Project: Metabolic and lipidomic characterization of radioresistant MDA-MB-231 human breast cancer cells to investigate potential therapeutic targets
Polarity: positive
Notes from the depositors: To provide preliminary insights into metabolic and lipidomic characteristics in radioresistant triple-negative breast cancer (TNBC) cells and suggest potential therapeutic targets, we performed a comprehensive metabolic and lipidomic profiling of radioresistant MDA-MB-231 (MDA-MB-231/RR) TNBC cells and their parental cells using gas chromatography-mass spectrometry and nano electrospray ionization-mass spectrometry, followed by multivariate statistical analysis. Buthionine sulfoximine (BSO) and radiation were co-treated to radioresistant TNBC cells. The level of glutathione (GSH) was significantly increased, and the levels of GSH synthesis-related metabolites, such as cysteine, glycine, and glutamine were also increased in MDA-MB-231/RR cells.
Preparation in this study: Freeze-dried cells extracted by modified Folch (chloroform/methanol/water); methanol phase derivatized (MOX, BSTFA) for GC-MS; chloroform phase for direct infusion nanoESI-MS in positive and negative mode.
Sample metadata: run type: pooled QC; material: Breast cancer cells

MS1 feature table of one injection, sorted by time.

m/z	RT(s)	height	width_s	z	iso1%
822.7	109	2.0e4	2	-	-
614.3	109	1.9e4	6	-	-
706.5	109	1.9e4	3	-	-
812.6	109	1.8e4	4	-	-
806.7	109	1.7e4	6	-	-
810.0	109	1.7e4	6	-	-
686.0	109	1.7e4	5	-	-
1044.0	109	1.7e4	5	-	-
804.7	109	2.9e4	7	-	-
895.5	109	2.7e4	9	-	-
579.2	109	2.5e4	3	-	-
796.7	109	2.2e4	5	-	-
985.2	109	2.1e4	2	-	-
825.1	109	2.1e4	23	-	-
625.8	109	1.7e4	7	-	-
610.2	110	3.0e4	5	-	-
816.9	110	2.8e4	18	-	-
809.4	110	2.1e4	7	-	-
773.1	110	2.0e4	3	-	-
522.9	110	1.6e4	4	-	-
1014.0	110	3.1e4	1	-	-
734.6	110	3.0e4	6	1	73
594.1	110	2.5e4	1	-	-
830.6	110	1.8e4	8	-	-
747.7	110	1.7e4	2	1	60
616.3	110	1.6e4	5	-	-
896.0	110	2.6e4	14	-	-
585.0	110	2.3e4	5	-	-
783.5	110	2.3e4	8	-	-
794.6	110	1.9e4	7	-	-
794.5	110	1.8e4	4	-	-
623.8	110	1.6e4	5	-	-
1009.4	110	3.2e4	8	-	-
817.3	110	3.2e4	11	-	-
762.5	110	2.8e4	7	-	-
810.5	110	2.4e4	4	-	-
1072.2	110	1.9e4	2	-	-
537.1	110	2.1e4	4	-	-
896.5	110	1.8e4	10	-	-
730.4	110	1.8e4	2	-	-
897.2	110	1.7e4	3	-	-
1169.2	110	1.7e4	4	-	-
613.8	110	2.1e4	1	-	-
596.4	110	2.0e4	4	-	-
1037.0	110	1.9e4	10	-	-
744.5	110	1.8e4	5	-	-
704.4	110	2.1e4	4	-	-
1034.3	110	1.6e4	8	-	-
1035.3	111	1.9e4	6	-	-
731.8	111	1.8e4	1	-	-
985.1	111	1.8e4	1	-	-
1035.5	111	2.1e4	6	-	-
775.3	111	2.1e4	5	-	-
562.5	111	1.7e4	2	-	-
754.4	111	1.6e4	3	-	-
785.2	111	2.9e4	2	-	-
592.5	111	2.4e4	2	-	-
810.4	111	2.2e4	3	-	-
774.4	111	2.2e4	6	-	-
703.4	111	2.1e4	7	-	-
813.0	111	1.7e4	1	-	-
1008.3	111	1.6e4	2	-	-
782.2	111	2.0e4	6	-	-
812.4	111	1.7e4	1	-	-
1015.5	111	1.7e4	3	-	-
780.6	111	1.6e4	7	1	70
790.7	111	2.7e4	7	-	-
797.6	111	2.4e4	4	-	-
508.7	111	2.2e4	2	1	50
775.3	111	1.8e4	3	-	-
822.8	111	2.0e4	7	-	-
579.8	111	1.8e4	5	-	-
564.2	111	1.8e4	4	-	-
576.6	111	2.6e4	3	-	-
799.5	111	2.2e4	3	-	-
625.2	111	2.1e4	5	-	-
1034.6	111	2.1e4	6	-	-
823.9	111	2.1e4	2	-	-
504.5	111	1.9e4	7	-	-
585.1	111	1.9e4	2	-	-
735.5	111	1.8e4	7	-	-
684.1	111	1.8e4	3	-	-
744.3	111	1.6e4	1	-	-
730.6	111	1.6e4	4	-	-
609.9	111	3.3e4	12	-	-
611.0	111	3.2e4	7	-	-
815.4	111	2.9e4	4	-	-
612.0	111	2.7e4	16	-	-
834.1	111	2.3e4	7	-	-
986.2	111	2.2e4	3	-	-
612.7	111	2.0e4	2	-	-
685.0	111	1.9e4	9	-	-
686.0	111	1.9e4	5	-	-
894.5	111	1.7e4	3	-	-
826.1	111	1.6e4	3	-	-
768.5	112	2.4e4	4	-	-
790.0	112	2.2e4	3	-	-
564.1	112	2.2e4	8	-	-
810.8	112	1.8e4	2	-	-
796.2	112	1.9e4	7	-	-
808.2	112	1.9e4	1	-	-
639.3	112	1.7e4	5	-	-
794.8	112	1.6e4	3	-	-
943.5	112	1.6e4	2	-	-
706.5	112	2.1e4	6	-	-
843.2	112	2.0e4	4	-	-
943.9	112	1.8e4	9	-	-
1073.3	112	1.7e4	4	-	-
807.3	112	1.7e4	6	-	-
1009.6	112	3.4e4	2	-	-
808.5	112	2.6e4	8	-	-
594.2	112	2.4e4	3	-	-
687.3	112	1.9e4	4	-	-
703.8	112	1.7e4	2	-	-
647.4	112	1.6e4	2	1	60
1056.2	112	1.7e4	2	-	-
842.5	112	1.7e4	2	-	-
704.6	112	2.4e4	3	1	50
615.1	112	2.4e4	2	-	-
985.6	112	2.3e4	15	-	-
797.1	112	2.1e4	1	-	-
807.7	112	1.8e4	2	-	-
744.4	112	1.7e4	3	-	-
593.0	112	3.3e4	3	-	-
720.7	112	2.7e4	2	-	-
987.4	112	1.8e4	2	-	-
795.6	112	1.7e4	7	-	-
563.8	112	1.7e4	3	-	-
825.8	112	2.2e4	1	-	-
832.9	112	2.1e4	4	-	-
625.9	112	2.0e4	2	-	-
1036.7	112	1.9e4	2	-	-
821.9	112	1.7e4	4	-	-
1037.1	112	1.7e4	1	-	-
792.6	112	1.7e4	3	-	-
1072.7	112	1.7e4	2	-	-
537.1	113	1.9e4	7	-	-
828.0	113	1.6e4	2	-	-
611.1	113	2.9e4	1	-	-
805.1	113	2.5e4	6	1	66
797.1	113	2.2e4	10	-	-
1041.7	113	2.2e4	1	-	-
687.0	113	2.0e4	8	1	58
840.6	113	1.9e4	3	-	-
627.4	113	1.7e4	4	-	-
688.4	113	1.6e4	3	-	-
1035.6	113	2.8e4	1	-	-
782.6	113	2.7e4	12	-	-
609.1	113	2.2e4	1	-	-
626.3	113	1.9e4	3	-	-
641.7	113	1.8e4	3	-	-
945.0	113	1.8e4	2	-	-
813.7	113	1.8e4	2	-	-
1037.1	113	1.8e4	4	-	-
623.1	113	1.7e4	3	-	-
747.0	113	1.9e4	4	-	-
790.9	113	1.9e4	7	-	-
508.6	113	2.5e4	4	-	-
833.0	113	2.3e4	3	-	-
1037.0	113	2.2e4	11	-	-
607.2	113	1.7e4	3	-	-
1039.0	113	1.6e4	5	-	-
985.4	113	2.7e4	5	-	-
774.7	113	2.4e4	2	-	-
748.5	113	2.1e4	5	-	-
772.5	113	2.0e4	9	1	63
615.0	113	1.9e4	2	-	-
592.4	113	1.9e4	1	-	-
1041.8	113	1.8e4	3	-	-
684.3	113	1.8e4	2	-	-
685.2	113	1.6e4	2	-	-
823.0	113	1.9e4	7	-	-
1019.5	113	1.7e4	1	-	-
798.7	114	2.6e4	4	-	-
1009.8	114	2.2e4	1	-	-
580.2	114	1.9e4	3	-	-
671.5	114	1.9e4	6	-	-
812.6	114	1.8e4	2	-	-
504.5	114	1.8e4	4	-	-
1072.2	114	1.7e4	5	-	-
775.0	114	2.2e4	5	-	-
810.5	114	2.2e4	8	-	-
719.5	114	2.0e4	7	-	-
790.5	114	1.9e4	6	-	-
791.7	114	1.7e4	1	1	66
894.9	114	1.6e4	4	-	-
733.5	114	3.0e4	10	-	-
720.8	114	2.7e4	1	1	64
612.9	114	1.9e4	5	-	-
811.5	114	1.8e4	3	-	-
606.6	114	1.6e4	2	-	-
532.3	114	3.1e4	1	-	-
579.1	114	3.0e4	7	-	-
610.1	114	2.8e4	2	-	-
684.1	114	1.7e4	6	-	-
799.4	114	2.4e4	4	-	-
622.9	114	1.9e4	11	-	-
598.5	114	1.7e4	1	1	61
578.8	114	3.1e4	5	-	-
532.1	114	3.1e4	6	-	-
831.4	114	1.7e4	5	-	-
733.2	114	2.6e4	2	-	-
896.8	114	1.9e4	1	-	-
823.7	114	1.9e4	1	-	-
809.6	114	1.8e4	6	-	-
537.3	114	1.7e4	4	-	-
811.1	114	1.7e4	3	-	-
593.3	114	2.5e4	2	-	-
796.5	114	2.4e4	10	-	-
815.5	114	1.8e4	1	-	-
507.2	114	1.8e4	2	-	-
647.2	114	1.6e4	1	-	-
1100.6	114	1.6e4	1	-	-
594.6	114	3.3e4	2	-	-
757.9	114	2.7e4	3	-	-
704.8	114	1.7e4	2	-	-
687.4	114	1.6e4	2	-	-
612.4	115	2.2e4	3	-	-
775.4	115	2.0e4	5	-	-
795.3	115	1.8e4	5	-	-
766.4	115	1.8e4	4	-	-
626.3	115	1.8e4	3	-	-
676.4	115	1.6e4	2	-	-
746.7	115	3.1e4	5	-	-
747.7	115	2.7e4	2	-	-
609.4	115	2.6e4	10	-	-
834.5	115	2.3e4	5	-	-
706.5	115	2.3e4	8	-	-
585.1	115	2.0e4	5	-	-
618.0	115	1.9e4	1	-	-
1105.9	115	1.8e4	1	-	-
960.3	115	1.7e4	2	-	-
703.5	115	2.4e4	9	-	-
730.5	115	2.4e4	4	-	-
843.0	115	1.6e4	2	-	-
746.5	115	3.4e4	9	-	-
768.5	115	2.9e4	5	-	-
721.3	115	2.4e4	7	-	-
895.8	115	2.4e4	12	-	-
578.3	115	2.1e4	1	-	-
836.3	115	1.8e4	9	1	75
617.1	115	1.8e4	6	-	-
821.6	115	1.7e4	6	-	-
790.3	115	2.3e4	13	-	-
815.2	115	2.2e4	8	-	-
823.5	115	1.8e4	4	-	-
828.7	115	1.6e4	5	-	-
775.9	115	1.6e4	3	-	-
594.3	115	3.4e4	8	-	-
720.6	115	3.4e4	1	1	54
797.1	115	1.9e4	5	-	-
734.9	115	1.8e4	1	-	-
813.1	115	1.7e4	4	-	-
608.8	115	2.8e4	6	-	-
783.1	115	1.8e4	6	-	-
985.8	115	1.6e4	1	-	-
750.4	116	2.1e4	2	-	-
794.3	116	2.0e4	9	-	-
680.0	116	1.9e4	5	-	-
593.6	116	1.8e4	7	-	-
1043.1	116	1.6e4	4	-	-
817.6	116	2.6e4	2	-	-
830.7	116	1.7e4	4	-	-
777.3	116	1.7e4	5	-	-
832.4	116	2.5e4	1	-	-
985.3	116	2.3e4	4	-	-
670.9	116	1.8e4	5	-	-
537.0	116	1.6e4	3	-	-
563.5	116	2.8e4	1	-	-
641.4	116	2.1e4	3	-	-
757.9	116	2.1e4	4	-	-
533.2	116	1.7e4	2	-	-
773.4	116	1.6e4	8	-	-
565.1	116	1.6e4	4	-	-
576.3	116	2.6e4	7	-	-
1168.2	116	2.2e4	9	-	-
774.8	116	2.2e4	9	-	-
826.3	116	1.7e4	2	-	-
707.4	116	1.6e4	4	-	-
843.6	116	1.6e4	5	-	-
579.0	116	2.6e4	1	-	-
577.0	116	2.2e4	1	-	-
835.6	116	1.6e4	3	-	-
508.7	116	2.0e4	3	-	-
763.5	116	1.9e4	6	-	-
791.0	116	1.7e4	2	-	-
706.8	117	2.3e4	1	-	-
782.3	117	2.2e4	3	-	-
986.1	117	2.1e4	4	-	-
704.3	117	2.0e4	5	-	-
1036.7	117	1.9e4	1	-	-
1010.1	117	3.1e4	1	-	-
504.6	117	2.0e4	4	-	-
733.7	117	2.5e4	1	-	-
747.5	117	2.4e4	5	1	70
831.4	117	2.2e4	2	-	-
597.3	117	2.1e4	1	-	-
759.5	117	2.4e4	2	-	-
825.4	117	1.8e4	11	-	-
835.4	117	1.7e4	14	-	-
826.5	117	1.7e4	3	-	-
897.2	117	1.6e4	6	-	-
759.7	117	3.2e4	2	-	-
720.6	117	3.1e4	1	-	-
759.5	117	3.0e4	12	-	-
642.2	117	1.8e4	4	-	-
820.1	117	3.3e4	3	-	-
1037.9	117	1.8e4	11	-	-
896.6	117	1.8e4	3	-	-
797.3	118	1.8e4	2	-	-
1168.8	118	1.6e4	1	-	-
1101.0	118	1.6e4	2	-	-
1037.2	118	1.6e4	1	1	94
610.9	118	3.4e4	4	-	-
593.2	118	2.3e4	5	-	-
612.5	118	1.6e4	3	-	-
1035.0	118	2.5e4	3	-	-
1033.1	118	2.0e4	1	-	-
809.4	118	1.7e4	3	-	-
577.9	118	3.0e4	10	-	-
746.2	118	2.2e4	1	-	-
576.8	118	2.0e4	1	-	-
817.3	118	2.6e4	3	-	-
595.5	118	2.5e4	4	-	-
595.8	118	2.2e4	2	-	-
984.3	118	1.7e4	2	-	-
818.1	118	3.2e4	2	-	-
611.2	118	2.6e4	3	-	-
734.0	118	2.2e4	4	-	-
825.0	118	1.9e4	2	1	79
776.8	118	1.8e4	11	-	-
607.8	118	1.8e4	1	-	-
1069.6	118	1.7e4	2	-	-
704.5	118	2.8e4	2	-	-
822.8	118	2.3e4	4	-	-
591.2	118	2.0e4	6	-	-
776.4	118	1.9e4	8	-	-
1041.3	119	1.8e4	3	-	-
896.1	119	2.8e4	5	-	-
611.2	119	3.2e4	1	-	-
762.5	119	3.2e4	9	-	-
789.5	119	3.1e4	5	1	60
896.8	119	1.8e4	3	-	-
579.1	119	3.0e4	1	-	-
772.6	119	2.1e4	2	-	-
563.7	119	1.8e4	1	-	-
735.7	119	1.6e4	3	-	-
612.0	119	2.7e4	7	-	-
798.3	119	2.5e4	1	-	-
821.3	119	2.2e4	5	-	-
896.6	119	2.0e4	2	-	-
894.3	119	2.0e4	1	-	-
1169.2	119	1.9e4	1	-	-
532.2	119	2.8e4	4	-	-
985.1	119	2.0e4	2	-	-
721.5	119	3.0e4	2	-	-
1009.6	119	2.7e4	5	-	-
795.7	119	1.9e4	9	-	-
614.1	120	2.3e4	1	-	-
704.7	120	1.9e4	2	-	-
